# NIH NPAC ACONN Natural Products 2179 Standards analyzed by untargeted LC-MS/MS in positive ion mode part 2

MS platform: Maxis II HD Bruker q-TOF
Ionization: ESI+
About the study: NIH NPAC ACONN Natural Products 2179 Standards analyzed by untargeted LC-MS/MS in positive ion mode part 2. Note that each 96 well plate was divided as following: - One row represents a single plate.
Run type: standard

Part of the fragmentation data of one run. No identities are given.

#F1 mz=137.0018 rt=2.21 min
(76.9994,14%)
(77.9880,36%)
(86.0034,51%)
(86.9641,4%)
(86.9931,96%)
(87.9284,5%)
(90.9267,4%)
(94.9553,4%)
(95.0092,100%)
(95.9989,77%)
(97.0054,4%)
(98.0077,6%)
(98.9979,7%)
(102.9539,4%)
(104.0146,43%)
(106.9997,5%)
(116.0077,31%)
(125.0102,6%)

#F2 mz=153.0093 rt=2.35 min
(74.9309,18%)
(78.9955,53%)
(79.0259,18%)
(88.9922,17%)
(97.0076,100%)
(101.0129,27%)
(104.9966,51%)
(108.9880,11%)
(109.0148,19%)
(110.0192,60%)
(114.0046,11%)
(116.9880,18%)
(119.0183,15%)
(122.9695,44%)
(123.0093,54%)
(140.9788,31%)
(141.0160,48%)
(141.9886,32%)

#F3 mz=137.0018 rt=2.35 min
(77.9858,12%)
(86.0030,20%)
(86.1032,5%)
(86.9942,80%)
(87.9272,5%)
(87.9998,5%)
(95.0088,100%)
(95.9989,73%)
(97.0013,6%)
(104.0152,35%)
(105.0121,4%)
(108.0118,6%)
(118.9471,7%)
(120.9649,6%)
(129.0111,3%)

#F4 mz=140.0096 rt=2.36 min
(80.9910,12%)
(88.9903,22%)
(97.0067,100%)
(99.0035,55%)
(100.9958,15%)
(101.9872,9%)
(104.0243,9%)
(105.9740,13%)
(106.9905,9%)
(108.9601,9%)
(110.0040,24%)
(117.0173,28%)
(124.9656,44%)
(125.0017,16%)
(125.9706,10%)
(126.9804,18%)
(127.9534,9%)
(131.9956,11%)

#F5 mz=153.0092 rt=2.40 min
(78.0131,5%)
(78.9787,4%)
(78.9959,20%)
(79.0200,20%)
(88.9903,10%)
(90.9481,9%)
(97.0074,100%)
(101.0133,11%)
(104.9950,11%)
(108.9897,11%)
(109.0097,5%)
(110.0203,11%)
(115.0214,6%)
(123.0099,7%)
(139.0014,4%)
(140.9762,20%)
(141.0166,21%)
(141.9878,17%)

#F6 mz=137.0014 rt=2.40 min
(77.9869,27%)
(80.9922,3%)
(86.0031,31%)
(86.9926,72%)
(87.0267,4%)
(87.9934,5%)
(91.0553,3%)
(92.9114,3%)
(95.0092,100%)
(95.9986,60%)
(97.0046,10%)
(102.9527,9%)
(104.0138,35%)
(116.0063,8%)
(125.0107,4%)

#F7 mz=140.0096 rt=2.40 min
(78.9967,93%)
(81.0013,18%)
(93.9834,16%)
(95.9636,16%)
(97.0092,100%)
(99.0019,81%)
(105.9684,20%)
(106.9590,17%)
(108.9915,17%)
(109.0118,16%)
(110.0107,19%)
(115.0579,22%)
(117.0001,16%)
(117.0150,18%)
(118.8407,16%)
(124.9636,58%)
(124.9979,18%)
(125.9738,38%)

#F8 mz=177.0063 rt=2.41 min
(76.9987,6%)
(86.0024,29%)
(86.9953,22%)
(88.9951,3%)
(95.0092,100%)
(96.0065,27%)
(97.0036,14%)
(104.0145,53%)
(105.0130,10%)
(107.0015,4%)
(108.9904,5%)
(116.0049,14%)
(117.0033,5%)
(118.0032,6%)
(125.0113,5%)
(126.0086,5%)
(146.0086,7%)
(147.0053,7%)

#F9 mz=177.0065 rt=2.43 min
(76.9977,7%)
(77.9873,9%)
(86.0028,29%)
(86.9930,19%)
(87.9950,6%)
(95.0091,100%)
(96.0055,33%)
(97.0031,12%)
(104.0136,56%)
(105.0133,12%)
(108.0039,4%)
(108.9942,6%)
(116.0057,24%)
(117.0036,23%)
(117.9998,9%)
(125.0105,15%)
(126.0078,6%)
(147.0079,9%)

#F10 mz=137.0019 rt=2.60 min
(70.9360,5%)
(71.0065,7%)
(77.0037,4%)
(77.9875,53%)
(78.9930,4%)
(82.9854,5%)
(86.0022,49%)
(86.9930,73%)
(87.9304,6%)
(90.0057,5%)
(95.0089,100%)
(95.9987,95%)
(97.0067,11%)
(98.9859,4%)
(104.0141,59%)
(116.0058,18%)
(119.9216,4%)
(125.0122,8%)

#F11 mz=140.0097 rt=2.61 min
(77.0034,11%)
(78.9956,39%)
(80.9914,21%)
(88.9928,21%)
(90.9883,7%)
(95.9617,10%)
(97.0080,100%)
(97.0976,12%)
(99.0039,73%)
(109.9417,11%)
(109.9937,12%)
(117.0139,17%)
(123.0001,8%)
(124.9660,41%)
(125.0033,20%)
(125.9735,14%)
(127.9918,13%)
(128.9947,8%)

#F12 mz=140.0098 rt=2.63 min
(70.9797,17%)
(76.0092,15%)
(78.9956,30%)
(79.0201,10%)
(80.9899,18%)
(88.9930,22%)
(89.9912,15%)
(97.0078,100%)
(99.0033,61%)
(101.9941,12%)
(109.9420,15%)
(111.0057,13%)
(115.0155,12%)
(119.0147,42%)
(119.9993,14%)
(124.9620,31%)
(124.9913,19%)
(125.0080,18%)

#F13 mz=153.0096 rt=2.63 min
(74.9317,19%)
(78.9968,63%)
(88.9920,14%)
(90.9056,8%)
(97.0082,100%)
(99.0108,10%)
(108.9856,11%)
(118.0157,24%)
(122.9690,20%)
(123.0061,23%)
(124.0097,8%)
(124.9850,8%)
(137.9305,11%)
(139.0018,19%)
(140.9826,29%)
(141.0139,28%)
(141.9841,21%)
(143.0137,8%)

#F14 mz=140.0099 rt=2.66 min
(77.0174,9%)
(78.9794,11%)
(78.9954,46%)
(81.0037,13%)
(86.9948,7%)
(88.9910,7%)
(95.9966,10%)
(97.0069,100%)
(99.0024,45%)
(101.9924,9%)
(103.9302,10%)
(108.9692,13%)
(110.0094,35%)
(121.9531,7%)
(124.9634,31%)
(125.9563,8%)
(127.9489,11%)
(127.9926,9%)

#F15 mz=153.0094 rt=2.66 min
(78.9966,100%)
(79.0203,11%)
(90.9804,10%)
(97.0091,76%)
(101.0120,24%)
(104.9578,8%)
(104.9933,25%)
(108.9898,9%)
(109.0110,28%)
(110.0180,17%)
(118.0189,27%)
(119.9202,8%)
(123.0097,22%)
(123.9738,10%)
(132.0151,7%)
(140.9801,14%)
(141.0143,25%)
(150.9559,13%)

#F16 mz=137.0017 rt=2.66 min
(74.0117,4%)
(77.9886,20%)
(86.0031,22%)
(86.9928,65%)
(87.9334,6%)
(87.9983,15%)
(90.0000,5%)
(95.0095,99%)
(95.9979,100%)
(97.0005,10%)
(102.9517,8%)
(104.0155,53%)
(105.0026,3%)
(107.9936,10%)
(116.0059,20%)
(117.0013,5%)
(120.9640,4%)
(125.0134,14%)

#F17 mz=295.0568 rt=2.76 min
(79.0201,13%)
(91.0526,20%)
(98.9772,17%)
(119.0483,69%)
(138.9640,14%)
(147.0431,100%)
(151.0111,17%)
(156.9772,13%)
(170.9993,12%)
(174.9852,10%)
(175.0138,13%)
(177.0227,16%)
(190.9625,11%)
(216.9795,11%)
(229.0441,10%)
(234.9851,16%)
(239.0301,24%)
(257.0359,13%)

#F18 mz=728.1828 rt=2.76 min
(119.0479,8%)
(147.0448,100%)
(148.0517,8%)
(177.0259,4%)
(239.0233,13%)
(257.0377,17%)
(307.0498,5%)
(328.0729,4%)
(347.0467,7%)
(351.1343,5%)
(365.0574,5%)
(367.1676,5%)
(383.1549,4%)
(387.1966,4%)
(492.1217,5%)
(511.0951,10%)
(529.1054,8%)
(676.1447,4%)

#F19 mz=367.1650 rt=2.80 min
(162.0869,3%)
(190.0849,3%)
(228.0990,2%)
(238.0880,3%)
(254.1125,3%)
(265.0730,2%)
(268.0804,3%)
(280.1001,6%)
(281.1068,13%)
(282.1087,5%)
(293.1229,5%)
(295.1464,4%)
(296.1291,7%)
(308.1305,2%)
(325.1263,2%)
(339.1402,4%)
(351.1394,7%)
(367.1666,100%)

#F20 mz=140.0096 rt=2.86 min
(78.9939,45%)
(79.0219,18%)
(80.0260,26%)
(80.9932,75%)
(88.9954,41%)
(90.9889,20%)
(97.0102,100%)
(97.9996,17%)
(99.0041,57%)
(100.0020,18%)
(106.9886,18%)
(108.9876,17%)
(110.0045,19%)
(119.0149,45%)
(124.9561,20%)
(124.9866,39%)
(125.0026,65%)
(125.9703,54%)

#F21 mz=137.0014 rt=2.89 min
(76.9983,5%)
(77.9873,31%)
(79.0202,4%)
(86.0017,15%)
(86.9925,72%)
(87.9938,8%)
(93.0656,3%)
(95.0096,100%)
(95.9990,70%)
(102.9516,3%)
(104.0143,51%)
(107.9944,5%)
(109.9873,4%)
(116.0053,23%)
(125.0126,10%)

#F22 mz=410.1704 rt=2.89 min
(160.0751,7%)
(252.0701,3%)
(268.1217,4%)
(295.1086,12%)
(323.1039,27%)
(324.1091,7%)
(351.1345,100%)
(352.1386,25%)
(369.1483,6%)

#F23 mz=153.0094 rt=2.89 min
(74.9304,16%)
(78.9986,35%)
(79.0220,15%)
(97.0080,100%)
(101.0135,50%)
(102.9941,14%)
(109.0130,13%)
(115.0180,19%)
(122.9353,13%)
(122.9697,24%)
(123.0096,45%)
(132.0094,12%)
(132.9661,10%)
(137.9291,12%)
(140.9797,55%)
(141.0143,36%)
(141.9884,20%)
(150.9374,9%)

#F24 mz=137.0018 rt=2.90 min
(74.0112,5%)
(76.9971,9%)
(77.9874,34%)
(79.0212,7%)
(86.0022,35%)
(86.9927,91%)
(87.8763,5%)
(87.9265,8%)
(87.9952,14%)
(95.0086,100%)
(95.9984,72%)
(97.0033,10%)
(99.0042,4%)
(100.0034,6%)
(102.9544,4%)
(104.0141,50%)
(116.0050,20%)
(120.9629,5%)

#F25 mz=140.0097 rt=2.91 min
(78.9983,28%)
(88.9864,21%)
(97.0075,100%)
(99.0018,60%)
(107.9503,16%)
(109.9320,8%)
(110.0115,15%)
(113.9864,9%)
(116.9999,6%)
(117.0148,13%)
(118.0147,12%)
(122.9693,18%)
(124.9647,37%)
(125.0003,7%)
(125.9504,9%)
(125.9739,13%)
(126.9651,18%)
(134.9691,12%)

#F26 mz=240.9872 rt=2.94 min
(84.9591,100%)
(102.9706,39%)
(120.9800,12%)
(134.9762,3%)
(147.9517,6%)
(150.0212,4%)
(152.9920,4%)
(162.9743,19%)
(169.0465,3%)
(180.9540,4%)
(180.9851,15%)
(188.9649,5%)
(198.9950,19%)

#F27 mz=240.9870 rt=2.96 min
(84.9587,100%)
(86.0808,5%)
(102.9696,19%)
(118.9161,4%)
(120.9812,18%)
(130.0421,3%)
(134.9772,4%)
(152.9932,7%)
(162.9732,13%)
(170.9955,3%)
(180.9841,29%)
(182.9853,3%)
(184.9855,12%)
(198.9935,11%)

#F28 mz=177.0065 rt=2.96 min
(76.9972,5%)
(77.9873,5%)
(86.0029,27%)
(86.9934,12%)
(87.9945,6%)
(95.0090,100%)
(96.0073,31%)
(97.0030,10%)
(104.0145,37%)
(105.0124,9%)
(106.0105,5%)
(107.0005,4%)
(116.0054,23%)
(117.0037,15%)
(117.9998,13%)
(125.0098,4%)
(126.0094,4%)
(147.0048,5%)

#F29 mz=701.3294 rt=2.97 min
(268.0972,2%)
(280.1344,5%)
(295.1528,5%)
(323.1419,28%)
(324.1462,9%)
(349.1582,3%)
(351.1738,35%)
(352.1424,2%)
(352.1770,8%)
(389.1817,5%)
(390.1591,2%)
(391.2004,3%)
(615.2530,2%)
(616.3007,3%)
(658.2878,3%)
(659.2942,3%)
(665.2215,2%)
(701.3376,100%)

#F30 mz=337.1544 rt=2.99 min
(148.0394,2%)
(160.0766,3%)
(198.0919,2%)
(222.0912,2%)
(223.0967,2%)
(224.1060,3%)
(250.0872,4%)
(250.1234,4%)
(251.0948,11%)
(252.1011,4%)
(263.1167,6%)
(264.1032,2%)
(265.1334,2%)
(266.1170,4%)
(267.1137,2%)
(278.1169,2%)
(309.1245,4%)
(337.1555,100%)
